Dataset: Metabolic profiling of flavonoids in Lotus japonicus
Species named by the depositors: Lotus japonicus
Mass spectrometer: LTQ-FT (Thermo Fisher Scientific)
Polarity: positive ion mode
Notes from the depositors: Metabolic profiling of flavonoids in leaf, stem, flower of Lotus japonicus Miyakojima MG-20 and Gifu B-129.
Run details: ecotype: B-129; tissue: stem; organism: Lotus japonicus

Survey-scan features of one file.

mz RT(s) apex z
308.000 560 9.3e3 -
309.997 560 8.8e3 -
249.206 567 1.3e4 -
308.000 567 9.9e3 -
309.997 568 1.1e4 -
235.180 586 9.6e3 -
309.997 589 9.1e3 1
235.180 594 1.1e4 -
309.997 600 8.9e3 -
235.180 605 9.7e3 1
1139.649 613 1.1e4 1
249.206 616 1.3e4 1
376.038 617 1.3e4 -
235.180 617 9.8e3 -
309.997 617 8.7e3 1
271.188 622 9.0e3 -
376.038 625 1.4e4 -
309.997 625 9.6e3 -
664.116 632 1.0e4 1
309.997 636 8.6e3 -
249.206 639 1.4e4 -
308.000 640 1.1e4 -
235.180 640 9.0e3 -
376.038 645 1.4e4 -
249.206 646 1.3e4 -
235.180 647 1.0e4 1
409.019 652 2.1e4 -
446.974 652 1.9e4 -
437.972 653 3.4e4 -
235.180 653 1.1e4 -
438.980 654 3.1e4 1
309.997 654 1.1e4 -
407.043 654 9.4e3 -
308.021 655 1.0e4 -
448.971 655 1.0e4 -
615.035 656 2.8e4 1
540.612 656 1.8e4 3
817.988 656 1.0e4 -
378.035 660 1.5e4 -
485.058 660 9.2e3 -
249.206 664 1.1e4 -
814.987 665 3.1e4 1
818.981 665 1.8e4 1
812.989 665 1.3e4 1
376.038 670 1.6e4 -
249.206 673 1.2e4 1
308.000 684 1.1e4 -
235.180 688 9.9e3 1
249.206 689 1.1e4 1
409.019 698 1.8e4 -
438.980 699 3.6e4 1
437.972 699 2.2e4 -
407.043 699 1.1e4 -
381.132 701 2.2e4 1
446.974 701 2.0e4 1
615.035 703 3.6e4 1
309.997 705 1.1e4 -
308.000 715 9.7e3 -
271.188 721 8.6e3 -
376.038 723 1.3e4 -
235.180 723 1.1e4 -
376.038 727 1.5e4 1
271.188 729 9.2e3 -
308.000 734 1.1e4 1
309.997 737 9.8e3 -
271.188 737 9.5e3 -
332.134 741 1.1e4 -
309.997 741 8.9e3 -
249.206 743 1.3e4 -
235.180 748 1.1e4 1
309.997 753 1.1e4 -
376.038 755 1.4e4 -
249.206 755 1.2e4 -
512.147 757 1.9e4 1
378.035 757 1.6e4 -
308.000 759 9.0e3 -
235.180 765 9.1e3 -
309.997 765 9.1e3 -
249.206 769 1.3e4 -
309.997 769 1.1e4 -
376.038 773 1.5e4 -
308.000 773 1.1e4 -
235.180 773 9.3e3 -
1139.649 774 1.1e4 1
480.113 776 1.7e4 1
349.033 776 1.0e4 -
333.060 776 9.9e3 -
249.206 778 1.2e4 1
308.000 778 9.9e3 -
309.997 779 1.3e4 -
376.038 781 1.4e4 -
235.180 783 1.0e4 -
249.206 789 1.2e4 -
309.997 790 1.0e4 -
483.065 791 2.0e4 1
351.001 793 1.1e4 -
840.410 794 2.5e4 -
308.000 794 1.3e4 -
380.300 794 1.1e4 1
231.134 795 2.0e4 1
670.083 796 1.5e4 1
496.123 797 2.7e4 1
668.086 797 1.0e4 1
376.038 798 1.8e4 -
308.000 798 1.1e4 -
249.206 798 9.2e3 -
378.035 804 1.9e4 1
309.997 808 1.3e4 -
378.035 810 2.3e4 -
376.038 810 2.3e4 -
349.993 810 1.1e4 -
235.180 810 1.5e4 1
308.000 810 1.4e4 -
540.612 812 1.3e4 3
819.985 812 9.6e3 -
321.039 812 9.6e3 -
812.990 813 2.0e4 -
1118.720 813 1.0e4 -
820.978 813 9.8e3 -
818.981 815 2.7e4 -
349.993 815 9.7e3 1
609.267 816 1.2e4 -
308.000 818 1.3e4 -
346.161 818 1.0e4 1
397.085 820 1.2e4 1
309.997 823 1.4e4 -
235.180 823 1.3e4 1
249.206 827 1.2e4 -
420.111 831 1.1e4 1
309.997 831 1.0e4 -
308.000 834 1.1e4 1
460.240 837 2.0e4 1
314.091 845 1.2e4 -
376.038 846 1.8e4 -
249.206 846 1.2e4 -
271.188 846 1.1e4 1
235.180 846 9.8e3 -
627.174 848 2.8e4 1
527.231 852 1.1e4 1
275.110 852 9.9e3 -
434.196 853 1.2e4 1
579.203 854 2.9e4 1
830.292 854 2.6e4 1
828.276 854 1.3e4 1
420.111 855 8.9e3 1
235.180 858 9.6e3 1
249.206 861 1.2e4 -
649.218 861 1.0e4 -
671.200 862 1.6e4 1
235.180 862 1.0e4 1
666.245 863 2.2e4 1
308.000 867 1.1e4 -
249.206 868 1.3e4 -
271.188 868 1.2e4 -
309.997 868 1.0e4 -
271.188 872 1.2e4 -
249.206 873 1.2e4 -
916.314 875 1.5e4 1
376.038 879 1.5e4 -
249.206 879 1.4e4 -
309.997 879 1.2e4 -
666.244 881 2.2e4 1
649.218 881 1.0e4 1
321.099 889 1.7e4 -
376.038 891 1.6e4 -
249.206 891 1.4e4 -
271.188 892 1.2e4 -
321.099 895 2.6e4 -
309.997 895 1.1e4 -
235.180 902 1.1e4 -
271.188 907 1.1e4 1
466.215 910 2.7e4 2
376.038 910 1.7e4 1
271.188 910 1.1e4 1
275.110 910 8.8e3 -
447.159 912 1.3e4 2
376.038 913 1.9e4 -
249.206 913 1.6e4 1
309.997 914 1.2e4 -
235.180 915 1.2e4 -
271.188 915 9.9e3 -
308.000 921 1.4e4 -
320.593 921 2.6e4 2
322.097 921 2.2e4 2
703.103 921 1.9e4 1
679.137 921 1.8e4 1
213.732 921 1.4e4 -
383.105 921 9.1e3 -
512.147 922 1.9e4 1
1281.371 922 1.9e4 1
695.109 922 1.3e4 1
213.729 922 1.0e4 3
213.731 922 9.3e3 3
453.159 923 1.2e4 2
384.148 923 8.6e3 -
309.997 924 1.4e4 -
308.000 925 1.4e4 -
271.188 925 1.3e4 -
322.098 925 1.2e4 -
284.160 925 8.7e3 -
235.180 929 1.2e4 1
271.188 929 1.1e4 -
249.206 936 1.4e4 1
284.160 937 2.1e4 1
378.035 939 1.7e4 -
308.000 939 1.3e4 -
309.997 939 1.2e4 1
249.206 940 1.4e4 -
271.188 941 1.2e4 -
235.180 946 1.2e4 1
249.206 947 1.4e4 -
422.111 951 1.0e4 1
796.271 952 9.0e3 1
818.981 956 2.6e4 -
812.990 956 2.1e4 1
803.242 960 1.5e4 1
798.287 960 1.5e4 -
309.997 962 9.9e3 -
417.150 962 8.8e3 -
308.000 963 1.1e4 -
309.997 970 1.0e4 1
271.188 973 1.3e4 1
235.180 976 1.2e4 1
308.000 976 1.2e4 -
309.997 981 1.0e4 -
271.188 984 1.3e4 1
249.206 994 1.4e4 1
308.000 994 1.4e4 -
309.997 994 1.2e4 -
814.987 995 3.7e4 -
265.139 995 1.0e4 -
304.640 995 8.9e3 2
390.639 996 1.6e4 2
398.625 996 1.1e4 2
548.130 996 1.0e4 -
514.192 997 2.2e4 2
270.095 997 1.8e4 -
517.200 998 1.8e4 1
522.178 998 1.2e4 2
579.170 999 1.1e4 1
812.990 1000 1.4e4 -
815.990 1001 1.1e4 -
308.000 1002 1.1e4 -
309.997 1004 1.3e4 -
271.188 1005 1.3e4 -
235.180 1006 1.3e4 -
336.310 1016 1.9e4 1
235.180 1017 1.3e4 -
309.997 1021 1.1e4 -
773.213 1022 1.8e4 1
360.176 1024 1.5e4 -
249.206 1027 1.5e4 1
308.000 1027 1.2e4 1
376.038 1031 1.9e4 -
308.000 1032 1.2e4 -
364.124 1044 1.7e4 1
271.188 1044 1.6e4 -
308.000 1047 1.2e4 -
378.035 1048 1.9e4 -
376.038 1048 1.9e4 -
249.206 1048 1.6e4 -
235.180 1049 1.4e4 -
271.188 1052 1.3e4 1
309.997 1071 1.4e4 -
376.038 1076 1.9e4 -
271.188 1076 1.5e4 -
235.180 1077 1.4e4 -
279.155 1082 1.6e4 1
249.206 1082 1.6e4 -
271.188 1082 1.3e4 -
439.192 1083 1.5e4 1
444.147 1083 1.5e4 1
545.231 1083 1.2e4 1
586.210 1084 2.2e4 1
378.035 1084 1.9e4 -
284.110 1084 1.1e4 -
325.089 1086 1.9e4 -
1125.682 1089 2.3e4 1
627.189 1090 1.3e4 -
235.180 1090 1.2e4 -
320.134 1090 1.1e4 -
271.188 1091 1.6e4 1
309.997 1091 1.1e4 -
309.997 1097 1.2e4 -
308.000 1099 1.2e4 -
282.095 1099 8.9e3 -
814.987 1101 1.9e4 1
235.180 1101 1.6e4 1
526.176 1101 1.1e4 1
376.038 1101 2.0e4 -
818.981 1101 1.1e4 1
417.150 1103 3.5e4 1
552.143 1104 2.0e4 1
249.206 1113 1.6e4 1
376.038 1116 1.8e4 -
309.997 1116 1.1e4 -
587.244 1124 1.5e4 1
439.185 1126 1.5e4 1
309.997 1126 1.2e4 -
444.141 1126 1.0e4 1
308.000 1127 1.2e4 -
376.038 1129 2.1e4 -
235.180 1129 1.3e4 -
249.206 1132 1.5e4 -
271.188 1139 1.6e4 1
308.000 1139 1.4e4 -
235.180 1139 1.4e4 1
284.110 1139 9.4e3 -
277.139 1143 3.0e4 1
457.131 1145 1.5e4 -
543.216 1145 9.6e3 -
452.176 1146 1.0e4 -
278.142 1147 1.2e4 -
283.098 1148 1.7e4 -
446.163 1148 1.4e4 1
603.170 1148 1.1e4 -
308.000 1149 1.1e4 -
420.622 1150 3.5e4 2
378.035 1150 2.2e4 1
298.068 1150 1.1e4 -
551.173 1151 3.4e4 2
269.096 1151 1.2e4 -
538.182 1152 2.3e4 2
543.176 1152 1.3e4 -
519.209 1152 1.1e4 -
675.730 1152 1.1e4 -
422.165 1152 1.0e4 -
287.072 1152 9.5e3 -
270.600 1153 1.3e4 2
563.182 1154 2.3e4 -
552.172 1154 2.2e4 2
572.129 1154 2.1e4 -
811.918 1154 1.3e4 -
304.640 1154 1.2e4 -
530.203 1154 1.1e4 2
270.601 1154 9.9e3 2
260.113 1154 9.9e3 -
545.180 1154 9.7e3 -
679.728 1154 9.1e3 2
539.195 1155 2.4e4 -
421.621 1155 2.3e4 2
283.098 1155 1.7e4 -
422.620 1155 1.3e4 2
545.675 1155 1.1e4 -
446.123 1156 9.0e3 -
278.143 1158 1.3e4 -
249.206 1159 1.5e4 -
380.032 1159 9.4e3 -
355.150 1160 1.2e4 -
235.180 1161 1.4e4 -
308.000 1162 1.4e4 -
309.998 1164 1.4e4 -
271.188 1164 1.3e4 -
376.038 1165 2.2e4 -
378.035 1171 2.1e4 -
249.206 1171 1.6e4 1
235.180 1172 1.3e4 -
271.188 1174 1.5e4 1
816.984 1178 1.5e4 1
814.987 1178 1.3e4 1
603.171 1181 9.7e3 -
502.250 1183 3.7e4 1
573.138 1183 9.1e3 -
279.086 1183 1.1e4 -
417.625 1183 1.0e4 -
416.126 1184 1.6e4 -
287.072 1184 1.1e4 -
269.096 1185 2.7e4 -
539.696 1185 1.7e4 -
867.212 1185 1.6e4 1
298.068 1185 1.3e4 -
564.185 1185 1.1e4 -
208.312 1185 9.5e3 -
420.616 1186 1.2e4 -
550.164 1186 1.0e4 -
667.744 1186 9.5e3 -
283.098 1188 3.0e4 -
422.122 1188 2.5e4 -
298.068 1188 1.7e4 -
545.180 1188 1.0e4 -
405.208 1188 9.2e3 -
259.609 1189 3.0e4 -
278.142 1189 2.5e4 -
259.610 1189 2.5e4 -
546.168 1189 1.8e4 2
531.197 1189 1.8e4 2
409.642 1189 1.7e4 -
211.084 1189 9.3e3 -
552.674 1190 2.1e4 -
422.159 1190 2.1e4 1
270.600 1190 1.7e4 2
811.918 1190 1.4e4 -
269.347 1190 1.4e4 -
309.997 1191 1.1e4 -
540.188 1191 9.1e3 -
439.192 1192 2.4e4 -
270.601 1192 1.5e4 2
415.627 1192 1.3e4 -
291.069 1192 9.6e3 -
204.319 1192 9.2e3 -
